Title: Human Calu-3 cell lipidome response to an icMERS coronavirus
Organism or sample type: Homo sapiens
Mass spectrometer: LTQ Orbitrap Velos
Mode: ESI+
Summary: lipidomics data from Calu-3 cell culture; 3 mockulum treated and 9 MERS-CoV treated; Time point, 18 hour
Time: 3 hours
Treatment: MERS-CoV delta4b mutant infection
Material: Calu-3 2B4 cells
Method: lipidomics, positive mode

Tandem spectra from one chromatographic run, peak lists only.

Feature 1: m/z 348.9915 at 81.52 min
195.1267 <16>
261.2208 <20>
267.0487 <19>
273.0053 <18>
289.1144 <21>
303.2494 <14>
307.9354 <12>
331.3866 <100>
332.2937 <13>
340.8807 <23>

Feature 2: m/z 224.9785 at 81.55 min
109.0206 <6>
137.0941 <6>
164.9900 <17>
179.1342 <18>
183.0354 <22>
183.9772 <15>
189.1423 <7>
197.1460 <16>
207.2525 <100>
208.2025 <16>

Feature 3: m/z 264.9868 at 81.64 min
97.0728 <6>
109.1356 <5>
123.1545 <5>
135.0151 <6>
149.1398 <6>
151.1539 <8>
177.1259 <5>
205.0442 <6>
223.1123 <7>
247.2092 <100>

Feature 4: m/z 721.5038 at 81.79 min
184.0883 <44>
597.6514 <28>
636.2518 <38>
637.3072 <26>
639.4194 <25>
661.3497 <59>
663.3521 <41>
702.8397 <22>
703.7902 <100>
704.6925 <41>

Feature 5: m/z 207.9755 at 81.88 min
106.8808 <1>
123.1055 <1>
150.8955 <1>
160.0612 <1>
166.0855 <2>
179.0622 <1>
190.1225 <2>
190.1578 <1>
207.9760 <100>

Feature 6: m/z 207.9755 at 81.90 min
111.1255 <13>
116.1374 <16>
138.0088 <14>
149.1035 <20>
150.1376 <27>
165.1256 <37>
166.0749 <100>
167.0286 <36>
190.0974 <32>
191.1181 <51>

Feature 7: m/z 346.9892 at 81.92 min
187.0032 <12>
231.1045 <14>
283.2165 <12>
287.1368 <23>
289.1637 <30>
303.1425 <18>
305.0529 <32>
311.1784 <29>
328.2990 <20>
329.2980 <100>

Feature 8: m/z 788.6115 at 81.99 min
183.9897 <100>
552.7874 <8>
559.6959 <6>
603.6432 <6>
647.7333 <8>
703.2122 <6>
729.4316 <7>
730.6463 <19>
770.7140 <20>
771.5889 <26>

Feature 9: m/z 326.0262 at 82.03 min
238.2087 <5>
240.9616 <4>
266.0216 <100>
266.9853 <55>
268.1585 <4>
284.1470 <6>
290.3091 <6>
291.0971 <4>
308.2220 <41>
309.2113 <10>

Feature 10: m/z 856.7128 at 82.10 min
183.9508 <100>
572.9534 <6>
599.5772 <5>
600.5657 <6>
771.5831 <13>
796.6612 <9>
797.6917 <22>
798.7438 <9>
838.8377 <13>
839.7428 <5>

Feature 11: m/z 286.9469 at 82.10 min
104.9919 <100>
138.9111 <3>
139.1723 <2>
177.0672 <52>
183.0901 <3>
203.0486 <2>

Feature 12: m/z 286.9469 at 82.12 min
104.9781 <100>
177.1019 <29>
205.0535 <35>
227.0861 <36>
228.0023 <19>
229.0065 <19>
244.0745 <32>
245.0826 <21>
259.1053 <14>
269.2846 <61>

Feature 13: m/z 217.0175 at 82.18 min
128.9680 <9>
129.9599 <10>
145.0451 <6>
154.9485 <53>
157.0789 <61>
159.0640 <11>
172.9694 <68>
175.0400 <9>
176.0008 <8>
199.0448 <100>

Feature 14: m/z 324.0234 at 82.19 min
222.9766 <17>
264.0028 <44>
264.9867 <100>
265.9886 <5>

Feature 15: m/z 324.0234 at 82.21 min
180.0244 <10>
181.0575 <9>
263.9305 <70>
264.9327 <100>
266.0710 <31>
281.1711 <8>
296.2984 <9>
305.2940 <21>
306.1682 <49>
307.2502 <14>

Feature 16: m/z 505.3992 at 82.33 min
407.3763 <7>
430.7798 <8>
443.4266 <10>
445.3684 <27>
446.3908 <15>
447.2601 <17>
469.4093 <8>
487.3923 <100>
488.3131 <24>
497.0986 <42>

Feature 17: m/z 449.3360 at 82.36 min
141.0081 <35>
142.1499 <23>
290.1736 <40>
291.1349 <26>
309.1811 <11>
364.9837 <12>
389.3133 <23>
391.1842 <25>
431.3177 <100>
432.3248 <21>

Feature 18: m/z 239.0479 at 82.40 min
116.9678 <23>
117.9712 <11>
138.0003 <60>
156.0111 <5>
162.0002 <30>
179.0268 <100>
180.9948 <39>
182.1536 <12>
196.0394 <32>
197.0406 <70>

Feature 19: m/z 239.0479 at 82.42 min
133.0252 <9>
178.9345 <100>
180.0119 <4>
181.1118 <7>
182.1718 <9>
195.0910 <5>
196.0607 <20>
197.0065 <49>
221.1074 <42>
222.1148 <10>

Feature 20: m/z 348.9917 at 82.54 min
138.9113 <11>
153.1583 <10>
186.9155 <9>
267.1163 <16>
289.1210 <29>
290.1277 <8>
291.1044 <9>
313.3510 <8>
325.8500 <12>
331.2829 <100>

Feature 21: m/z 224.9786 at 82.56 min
151.1936 <11>
165.1663 <15>
167.1024 <11>
168.1424 <12>
179.1523 <25>
182.2071 <10>
184.0006 <15>
189.0882 <9>
207.1447 <100>
208.1423 <12>

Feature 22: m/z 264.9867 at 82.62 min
97.1009 <2>
221.9925 <7>
222.9767 <100>
223.9780 <77>
224.9788 <27>
247.2419 <7>
247.9711 <2>
264.9868 <88>

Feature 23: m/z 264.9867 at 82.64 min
95.0864 <5>
97.0997 <5>
109.1366 <7>
135.1064 <6>
137.0906 <7>
149.1139 <9>
151.1433 <7>
163.1937 <7>
177.1554 <6>
247.2146 <100>

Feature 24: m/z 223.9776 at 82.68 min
110.1347 <55>
116.0679 <24>
124.0651 <34>
147.9240 <35>
163.9813 <88>
166.1631 <20>
178.2132 <27>
182.1284 <100>
206.1859 <60>
207.2161 <14>

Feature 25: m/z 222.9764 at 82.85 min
122.9852 <9>
163.0425 <21>
165.1702 <13>
177.1781 <27>
181.2229 <20>
182.0345 <28>
187.0755 <11>
195.2051 <15>
205.1370 <100>
207.0336 <13>

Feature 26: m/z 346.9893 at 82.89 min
151.0948 <19>
206.9241 <11>
265.1674 <22>
287.2329 <32>
289.1379 <33>
304.0871 <11>
305.0560 <12>
315.2568 <11>
329.2730 <100>
330.3213 <18>

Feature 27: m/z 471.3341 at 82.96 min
270.3173 <31>
351.2657 <26>
386.0896 <26>
387.1136 <28>
389.1447 <24>
411.3836 <55>
412.3184 <34>
413.2711 <62>
453.3491 <100>
454.3644 <81>

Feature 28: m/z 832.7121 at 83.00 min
184.0054 <100>
184.9515 <10>
281.0660 <11>
355.0947 <39>
356.1185 <16>
745.7186 <10>
773.7115 <12>
774.8961 <9>
814.8762 <17>
815.7382 <15>

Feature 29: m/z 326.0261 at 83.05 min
183.1276 <4>
207.2012 <3>
252.2841 <3>
266.0234 <100>
267.0450 <47>
268.0602 <12>
281.3456 <3>
285.1191 <4>
308.2030 <26>
309.2677 <13>

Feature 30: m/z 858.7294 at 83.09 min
183.9464 <100>
184.9861 <3>
646.2682 <2>
773.2242 <4>
798.7449 <6>
799.7038 <6>
800.6510 <5>
822.9885 <2>
840.7943 <8>
841.6699 <2>

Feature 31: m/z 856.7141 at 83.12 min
184.0041 <100>
574.6334 <5>
599.7910 <10>
600.6700 <6>
673.5186 <6>
782.8398 <6>
796.8039 <29>
797.7229 <38>
838.8268 <18>
839.6563 <7>

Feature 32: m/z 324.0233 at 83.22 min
181.0891 <9>
194.1371 <8>
210.1827 <8>
263.9855 <91>
265.0136 <100>
266.1465 <21>
282.1747 <10>
296.3503 <8>
306.3540 <88>
307.2916 <30>

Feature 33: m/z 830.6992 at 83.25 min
183.9908 <100>
574.7042 <5>
647.7668 <3>
689.8486 <18>
757.0200 <6>
770.5215 <8>
771.7236 <10>
794.8518 <3>
812.8294 <14>
813.6731 <6>

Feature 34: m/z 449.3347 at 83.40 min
141.0927 <29>
142.1008 <37>
289.0680 <23>
290.1775 <31>
291.1399 <35>
308.2602 <15>
389.1808 <40>
389.9702 <21>
391.2054 <50>
431.3814 <100>

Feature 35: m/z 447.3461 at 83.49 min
85.0238 <20>
99.0120 <15>
141.0519 <72>
148.9551 <5>
287.7482 <3>
289.0992 <100>
307.1907 <34>
387.1374 <3>
429.3447 <4>
431.1400 <3>

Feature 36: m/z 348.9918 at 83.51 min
138.0046 <37>
184.9845 <37>
257.0975 <28>
288.9837 <100>

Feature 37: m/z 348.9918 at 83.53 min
195.0757 <9>
265.0829 <15>
266.9581 <13>
277.1948 <11>
289.0959 <35>
291.0284 <31>
292.1142 <11>
303.2754 <22>
307.2994 <16>
331.2037 <100>

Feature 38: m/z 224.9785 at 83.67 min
122.9795 <10>
141.0294 <11>
149.0335 <11>
151.0531 <20>
165.0764 <23>
168.1476 <11>
182.1703 <12>
183.0619 <23>
207.1864 <100>
208.2440 <15>

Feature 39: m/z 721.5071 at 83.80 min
580.6400 <24>
605.6901 <23>
623.7166 <36>
636.1011 <19>
637.5204 <25>
661.5577 <31>
663.4344 <17>
685.6287 <27>
703.7112 <100>
704.7264 <22>

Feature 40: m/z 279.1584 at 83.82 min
95.0520 <7>
148.9273 <28>
167.0421 <21>
172.0635 <15>
197.1891 <8>
204.9757 <100>
219.1148 <11>
251.2500 <10>
261.1937 <89>
262.2076 <35>

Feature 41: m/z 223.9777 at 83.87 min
110.0606 <25>
115.9848 <55>
139.1139 <23>
148.0381 <36>
163.9337 <94>
179.1509 <25>
182.1122 <27>
183.0106 <28>
206.2440 <100>
207.1953 <79>

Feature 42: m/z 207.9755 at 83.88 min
106.0144 <1>
119.1351 <1>
136.8508 <1>
166.0866 <2>
190.1214 <2>
190.1577 <2>
207.9759 <100>

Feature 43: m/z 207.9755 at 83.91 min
148.1810 <53>
150.1388 <25>
151.0012 <22>
164.1751 <57>
165.0081 <64>
166.0372 <83>
166.8935 <53>
180.1130 <33>
190.2262 <100>
191.1377 <59>

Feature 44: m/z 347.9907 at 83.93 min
95.9158 <69>
98.0604 <78>
159.0807 <83>
197.9377 <81>
287.9795 <97>
330.1884 <83>
346.1931 <100>

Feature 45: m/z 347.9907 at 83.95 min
121.1361 <8>
287.2739 <20>
288.1692 <19>
291.0594 <14>
295.2488 <9>
305.3388 <8>
306.0728 <29>
320.2863 <14>
330.2853 <100>
331.2383 <43>

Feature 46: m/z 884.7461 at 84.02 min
184.1074 <100>
599.7061 <23>
600.6965 <25>
601.5725 <24>
602.6279 <19>
628.8793 <30>
824.5542 <22>
825.7122 <21>
866.9455 <33>
867.7213 <33>

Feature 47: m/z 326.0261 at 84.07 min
182.1837 <4>
238.1480 <5>
265.9756 <100>
267.0276 <61>
268.1520 <6>
284.2301 <8>
291.3494 <5>
307.3646 <9>
308.3505 <33>
309.2457 <13>

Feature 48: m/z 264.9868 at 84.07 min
97.1007 <2>
109.1012 <2>
221.9923 <6>
222.9768 <100>
223.9781 <74>
224.9788 <23>
247.2421 <7>
247.9718 <2>
264.9869 <80>

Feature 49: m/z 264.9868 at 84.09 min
95.1047 <6>
111.0993 <7>
135.0974 <8>
137.1687 <8>
149.1516 <6>
151.1035 <8>
165.1267 <8>
177.0876 <8>
219.1683 <7>
247.2149 <100>

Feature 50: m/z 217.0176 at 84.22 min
59.0484 <20>
115.0608 <13>
147.1734 <11>
155.0017 <38>
157.0585 <68>
157.9286 <12>
160.9825 <13>
172.9630 <100>
175.0000 <30>
199.0365 <91>

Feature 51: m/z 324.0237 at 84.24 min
243.0948 <18>
263.1722 <13>
264.0317 <100>
265.0068 <88>
266.0630 <40>
267.0591 <9>
282.1524 <17>
288.3150 <9>
306.2848 <95>
307.2655 <39>

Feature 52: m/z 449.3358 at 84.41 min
85.0544 <18>
141.0555 <35>
142.1307 <35>
290.1896 <43>
291.2045 <46>
389.2936 <55>
391.1915 <22>
413.3758 <18>
431.3292 <100>
432.2734 <41>

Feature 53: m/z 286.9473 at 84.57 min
101.8982 <2>
104.9920 <100>
125.9130 <2>
160.9766 <3>
161.9913 <2>
170.9729 <3>
177.0674 <30>
205.0437 <3>
207.9677 <3>
281.1722 <2>

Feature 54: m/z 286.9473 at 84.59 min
104.9587 <100>
177.0775 <20>
205.0101 <16>
213.1544 <12>
227.1920 <19>
228.9449 <27>
244.1631 <12>
245.1308 <32>
268.2616 <14>
269.1808 <55>

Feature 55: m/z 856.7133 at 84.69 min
183.9622 <100>
574.6483 <11>
600.6277 <22>
601.5336 <8>
769.8777 <9>
771.4526 <12>
796.6819 <15>
797.7495 <51>
798.5920 <8>
838.7695 <21>

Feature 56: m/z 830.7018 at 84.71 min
184.0199 <100>
619.9509 <4>
689.8126 <9>
745.7133 <10>
770.8338 <11>
771.6181 <12>
772.3956 <5>
786.8206 <5>
812.6092 <9>
813.4980 <4>

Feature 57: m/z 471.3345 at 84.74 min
383.3129 <41>
386.1567 <40>
397.2809 <45>
411.2320 <91>
412.1692 <42>
413.3286 <55>
429.2831 <29>
436.4036 <34>
453.4318 <100>
454.2522 <48>

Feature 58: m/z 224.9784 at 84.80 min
123.1073 <11>
165.0632 <13>
167.1812 <10>
179.0733 <15>
182.0578 <15>
183.0354 <16>
184.0079 <17>
189.1463 <10>
207.0295 <100>
208.1328 <26>

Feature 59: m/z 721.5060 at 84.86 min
184.0416 <33>
433.2218 <23>
597.5373 <38>
636.7021 <26>
637.3500 <29>
661.4298 <59>
662.4974 <34>
663.5162 <54>
703.7122 <100>
704.7408 <32>

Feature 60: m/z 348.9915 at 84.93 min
249.0391 <12>
251.2449 <16>
267.1128 <30>
271.2788 <12>
289.0179 <27>
290.1252 <14>
291.1533 <31>
307.1685 <21>
331.2873 <100>
340.6668 <18>

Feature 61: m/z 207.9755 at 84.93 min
100.9747 <1>
138.0946 <1>
148.0751 <1>
151.1220 <1>
166.0861 <3>
190.1225 <2>
195.9576 <1>
207.9759 <100>

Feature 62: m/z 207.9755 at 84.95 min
116.0263 <31>
148.1001 <28>
150.9968 <20>
163.2088 <22>
165.2068 <23>
166.1820 <56>
167.0052 <23>
180.1327 <24>
190.1375 <100>
191.0737 <78>

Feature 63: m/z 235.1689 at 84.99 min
109.1113 <3>
127.0002 <3>
133.0176 <3>
175.0296 <8>
175.9612 <4>
179.1109 <12>
189.2248 <5>
192.9813 <100>
217.0939 <47>
218.1066 <9>

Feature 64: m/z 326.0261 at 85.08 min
237.1945 <5>
266.0071 <100>
267.0965 <48>
268.2005 <12>
283.2830 <5>
284.1894 <4>
285.1501 <4>
307.3216 <8>
308.3125 <32>
309.2963 <12>

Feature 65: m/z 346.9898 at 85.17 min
163.0767 <13>
187.0294 <36>
259.1203 <12>
275.2497 <19>
285.1212 <17>
287.1584 <55>
311.3842 <20>
329.3028 <100>
330.0240 <19>
345.1042 <16>

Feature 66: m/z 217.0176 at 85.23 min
59.0178 <23>
110.9560 <10>
155.0243 <70>
157.0483 <73>
157.9788 <14>
158.9892 <17>
173.0388 <86>
175.0884 <9>
189.1014 <22>
199.0480 <100>

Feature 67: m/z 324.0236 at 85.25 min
164.0443 <9>
180.0202 <7>
263.2310 <16>
263.9896 <73>
264.9960 <100>
266.0229 <18>
267.2079 <8>
305.2995 <13>
306.2624 <59>
307.1703 <19>

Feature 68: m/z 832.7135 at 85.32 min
184.0242 <100>
281.0917 <10>
355.0945 <31>
503.1431 <11>
561.6763 <7>
747.5484 <11>
772.6130 <12>
773.6308 <12>
814.9404 <14>
815.7512 <14>

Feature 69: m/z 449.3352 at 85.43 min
141.0219 <29>
142.0533 <27>
290.1749 <35>
291.1265 <33>
365.1519 <15>
366.9732 <15>
389.2556 <38>
391.1145 <19>
431.3904 <100>
432.4346 <27>

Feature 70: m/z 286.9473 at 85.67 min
104.9920 <100>
126.8862 <2>
177.0673 <27>
204.9540 <3>
205.0434 <3>
222.9689 <3>
224.2032 <2>
224.9666 <3>

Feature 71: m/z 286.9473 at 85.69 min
104.9407 <100>
177.1072 <30>
205.0142 <27>
213.1714 <15>
227.0702 <14>
228.2803 <9>
229.0706 <13>
245.1095 <11>
269.1693 <40>
270.1359 <29>

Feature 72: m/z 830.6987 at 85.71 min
184.0128 <100>
561.6570 <4>
631.5944 <3>
689.8411 <7>
693.3444 <3>
769.8604 <4>
770.7943 <12>
771.6121 <11>
772.9206 <5>
812.8656 <8>

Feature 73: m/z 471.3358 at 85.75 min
270.3026 <21>
271.2049 <22>
289.0412 <16>
383.2064 <19>
389.1186 <21>
411.2144 <41>
412.1225 <22>
413.3362 <24>
453.3621 <100>
454.3359 <57>

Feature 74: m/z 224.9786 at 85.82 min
151.0635 <10>
165.0852 <15>
167.0713 <13>
179.0929 <22>
182.1268 <12>
183.1670 <26>
183.9235 <21>
197.1214 <17>
207.2359 <100>
208.1986 <15>

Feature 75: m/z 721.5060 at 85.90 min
183.9874 <64>
185.0632 <15>
395.3735 <14>
597.5836 <20>
603.3810 <16>
661.3602 <73>
662.2211 <20>
663.8021 <57>
676.7825 <20>
703.4298 <100>

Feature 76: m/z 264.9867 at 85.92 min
135.1164 <2>
221.9925 <6>
222.9766 <100>
223.9779 <75>
224.9787 <24>
247.2420 <7>
264.9867 <81>

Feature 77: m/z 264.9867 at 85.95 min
95.0395 <5>
123.0323 <5>
135.1583 <5>
149.0322 <6>
151.1749 <6>
163.1303 <5>
164.9984 <5>
191.1471 <4>
219.1602 <4>
247.1526 <100>

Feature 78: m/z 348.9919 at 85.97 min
189.1017 <7>
191.0887 <7>
267.0580 <24>
289.1108 <24>
290.9752 <14>
305.1633 <15>
307.0851 <16>
313.2653 <12>
331.2239 <100>
332.3006 <10>

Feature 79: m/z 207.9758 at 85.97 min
91.0994 <1>
98.0967 <2>
108.0230 <1>
112.1103 <1>
148.0460 <1>
166.0865 <3>
190.1215 <1>
207.9757 <100>

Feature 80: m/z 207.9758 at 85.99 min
110.0900 <29>
125.8933 <40>
148.1005 <28>
152.0311 <34>
162.0836 <31>
166.0514 <63>
167.0495 <45>
180.1362 <50>
190.1664 <100>
191.1258 <86>

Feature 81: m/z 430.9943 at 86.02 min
98.9838 <100>
104.9918 <20>
123.9642 <4>
208.9088 <3>
208.9531 <19>
210.9507 <9>
255.1778 <3>
311.2944 <17>
343.0143 <5>
361.0237 <5>

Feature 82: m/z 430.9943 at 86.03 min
210.8544 <11>
311.3331 <12>
318.9438 <64>
320.8837 <100>
343.0857 <17>
348.9841 <32>
370.9795 <14>
373.2153 <8>
413.3692 <35>
414.3424 <10>

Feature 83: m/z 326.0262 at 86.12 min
265.1174 <10>
266.0340 <100>
266.9926 <58>
268.0978 <5>
284.1758 <4>
290.2910 <4>
291.2853 <6>
307.3073 <7>
308.3041 <37>
309.2843 <13>

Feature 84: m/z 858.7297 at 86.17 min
183.9705 <100>
587.5904 <4>
594.6213 <5>
768.1646 <4>
774.3824 <4>
798.2145 <5>
799.6274 <6>
816.6716 <3>
840.8480 <11>
841.7695 <7>

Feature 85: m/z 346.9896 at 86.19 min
149.1226 <16>
187.0271 <13>
233.1660 <12>
259.2412 <18>
262.1457 <11>
287.0549 <30>
301.1261 <17>
304.1665 <18>
319.3476 <15>
329.2010 <100>

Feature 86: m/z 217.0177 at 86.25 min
111.1046 <19>
129.0238 <11>
129.9588 <6>
155.0824 <55>
157.0206 <60>
157.8376 <19>
173.0632 <77>
175.0685 <19>
189.1984 <9>
199.0839 <100>

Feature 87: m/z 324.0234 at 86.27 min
122.9781 <6>
180.0220 <6>
238.9922 <12>
263.9258 <85>
264.9711 <100>
266.0666 <34>
278.2742 <5>
305.2975 <27>
306.2446 <61>
307.2444 <16>

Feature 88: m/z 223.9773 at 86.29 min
110.1029 <41>
115.9585 <28>
125.0951 <31>
148.0211 <33>
164.0865 <72>
167.0831 <35>
180.9828 <41>
182.0840 <65>
206.1661 <100>
207.1451 <59>

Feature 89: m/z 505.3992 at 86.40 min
408.4270 <9>
421.1452 <8>
423.3097 <15>
445.3333 <28>
446.1852 <8>
447.3184 <40>
463.5078 <11>
487.4792 <100>
488.4254 <25>
497.1068 <40>

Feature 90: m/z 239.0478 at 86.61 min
116.9677 <25>
117.9710 <9>
138.0002 <62>
162.0003 <32>
179.0267 <100>
180.0112 <8>
180.9948 <48>
182.1536 <13>
196.0392 <34>
197.0405 <72>

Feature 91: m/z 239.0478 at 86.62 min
133.0440 <10>
178.8938 <100>
181.0839 <7>
182.2120 <7>
193.1459 <6>
195.1255 <7>
195.9512 <17>
196.9650 <40>
221.1428 <46>
222.1422 <12>

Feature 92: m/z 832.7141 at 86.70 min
184.0491 <100>
267.0416 <7>
281.1372 <8>
355.1346 <42>
356.0912 <13>
429.1763 <6>
691.6456 <10>
773.0898 <10>
814.9380 <27>
815.7123 <17>

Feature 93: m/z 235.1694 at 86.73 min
121.0958 <3>
161.1981 <4>
175.0883 <7>
177.1372 <4>
179.1368 <13>
189.1770 <8>
193.0297 <100>
194.0422 <5>
207.0995 <4>
217.1205 <33>

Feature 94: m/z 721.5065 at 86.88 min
184.0141 <55>
597.5727 <26>
636.2537 <19>
647.7177 <19>
661.5491 <80>
662.6874 <21>
679.5921 <31>
703.5303 <100>
704.5689 <40>
705.7132 <23>

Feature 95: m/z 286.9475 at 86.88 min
104.9919 <100>
108.0946 <3>
116.8409 <3>
145.9907 <2>
151.8478 <3>
160.9756 <4>
170.1694 <3>
177.0674 <52>
205.0457 <3>
207.7988 <3>

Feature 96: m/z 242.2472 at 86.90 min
138.9846 <3>
140.9983 <2>
141.9960 <2>
181.9798 <3>
182.0253 <3>
182.9739 <12>
183.0222 <6>
183.9758 <6>
184.9910 <2>
242.2478 <100>

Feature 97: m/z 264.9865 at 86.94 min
95.0851 <2>
97.1006 <2>
135.1167 <2>
221.9925 <6>
222.9767 <100>
223.9780 <79>
224.9787 <28>
247.2419 <8>
247.9716 <2>
264.9867 <85>

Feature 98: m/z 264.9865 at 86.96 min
109.0110 <7>
111.1031 <11>
137.1063 <6>
149.0849 <8>
150.9773 <12>
163.1025 <7>
177.1449 <9>
205.1412 <8>
206.9901 <7>
247.1684 <100>

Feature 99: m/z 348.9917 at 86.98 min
153.1550 <9>
195.0871 <9>
219.2179 <9>
267.0775 <24>
289.1313 <33>
291.1229 <27>
306.9973 <10>
314.2307 <10>
331.2181 <100>
332.2016 <28>

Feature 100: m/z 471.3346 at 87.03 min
271.2993 <40>
331.2836 <19>
387.3448 <25>
411.3505 <75>
412.3932 <21>
413.3473 <52>
427.2556 <19>
435.2677 <23>
453.3732 <100>
454.4042 <67>

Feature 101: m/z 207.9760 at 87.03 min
111.0907 <1>
120.9603 <1>
148.1125 <2>
151.1224 <1>
166.0854 <2>
178.8928 <1>
190.1217 <2>
190.1555 <1>
207.9757 <100>

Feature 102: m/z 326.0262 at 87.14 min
238.1150 <4>
265.9300 <100>
267.0313 <52>
267.9930 <5>
281.2806 <5>
283.1417 <5>
284.1870 <6>
307.2356 <8>
308.2133 <29>
309.2023 <16>

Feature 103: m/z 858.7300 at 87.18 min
184.0139 <100>
594.6023 <3>
602.2673 <2>
673.5876 <2>
773.4596 <2>
798.8392 <3>
800.8420 <2>
802.8115 <2>
840.8295 <18>
841.6940 <7>

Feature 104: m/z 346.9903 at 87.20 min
186.9501 <9>
215.1143 <8>
259.2736 <13>
287.2298 <46>
288.1246 <15>
289.2341 <18>
301.1774 <10>
305.1073 <36>
319.3466 <12>
329.3141 <100>

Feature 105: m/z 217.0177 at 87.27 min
110.9913 <17>
155.0355 <67>
156.2005 <8>
157.0413 <100>
157.8239 <20>
158.9044 <8>
173.1276 <63>
174.9976 <12>
189.1041 <16>
199.1063 <59>

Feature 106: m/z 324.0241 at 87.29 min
239.1381 <15>
264.0082 <92>
265.0050 <100>
266.0034 <20>
267.1504 <9>
282.1467 <9>
288.2821 <11>
305.3042 <15>
306.2792 <73>
307.2409 <29>

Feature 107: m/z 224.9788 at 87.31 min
123.0988 <13>
151.1264 <14>
165.1080 <24>
167.0721 <9>
168.1567 <10>
179.1516 <20>
183.0361 <23>
184.0501 <10>
207.1454 <100>
208.1649 <21>

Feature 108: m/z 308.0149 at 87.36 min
178.1322 <20>
220.2578 <10>
226.1699 <15>
248.1700 <20>
249.1219 <12>
250.1821 <17>
266.1990 <29>
267.1824 <15>
290.2595 <100>
291.2977 <41>

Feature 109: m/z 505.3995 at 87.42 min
417.3088 <4>
420.9957 <4>
423.1789 <6>
445.1917 <10>
447.2630 <11>
487.4297 <40>
488.4089 <16>
496.4575 <6>
497.1379 <13>
505.4046 <100>

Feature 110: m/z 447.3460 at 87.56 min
85.0315 <19>
99.0096 <17>
141.0197 <85>
148.9211 <6>
289.0471 <100>
307.1272 <36>
389.2101 <3>
429.3226 <5>
430.3780 <3>
431.1104 <4>

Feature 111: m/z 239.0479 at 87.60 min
116.9678 <50>
117.9711 <20>
138.0003 <100>
156.0112 <10>
162.0004 <44>
179.0269 <83>
180.9949 <62>
182.1539 <19>
196.0394 <33>
197.0407 <73>

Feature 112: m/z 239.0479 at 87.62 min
133.0515 <16>
178.9711 <100>
179.8853 <7>
182.1193 <7>
193.2256 <8>
195.1434 <7>
196.0520 <25>
197.0054 <52>
221.0895 <49>
222.1771 <8>

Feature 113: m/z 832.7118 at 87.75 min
183.9662 <100>
280.9266 <11>
355.1282 <38>
356.0786 <9>
747.5699 <15>
772.7176 <10>
773.7004 <17>
774.6824 <7>
814.7983 <24>
815.7128 <16>

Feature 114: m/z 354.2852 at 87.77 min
103.0328 <100>
175.1342 <56>
267.0314 <14>
269.1362 <5>
285.1646 <4>
294.2319 <5>
295.1310 <4>
297.2234 <4>
336.2745 <32>
337.2856 <42>

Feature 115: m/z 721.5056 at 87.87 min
183.9642 <49>
637.1814 <29>
639.3166 <26>
649.5302 <27>
661.5464 <94>
662.7079 <28>
663.5757 <38>
703.6143 <100>
704.6379 <59>
712.7446 <34>

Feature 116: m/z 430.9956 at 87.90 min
92.0132 <3>
98.9838 <100>
100.0283 <3>
104.9920 <16>
208.9519 <5>
210.9486 <4>
260.0032 <3>
311.2944 <21>
312.2962 <5>
343.0125 <5>

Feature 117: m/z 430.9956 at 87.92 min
208.9300 <11>
319.0767 <65>
321.0000 <100>
342.0357 <9>
343.1461 <22>
349.1218 <23>
371.1816 <12>
373.0975 <16>
395.3154 <9>
413.4629 <29>

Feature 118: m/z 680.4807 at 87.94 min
366.3360 <13>
576.7255 <16>
598.2012 <24>
620.5273 <24>
621.5457 <18>
622.7822 <35>
624.4914 <79>
662.6426 <100>
663.6646 <44>
672.1964 <16>
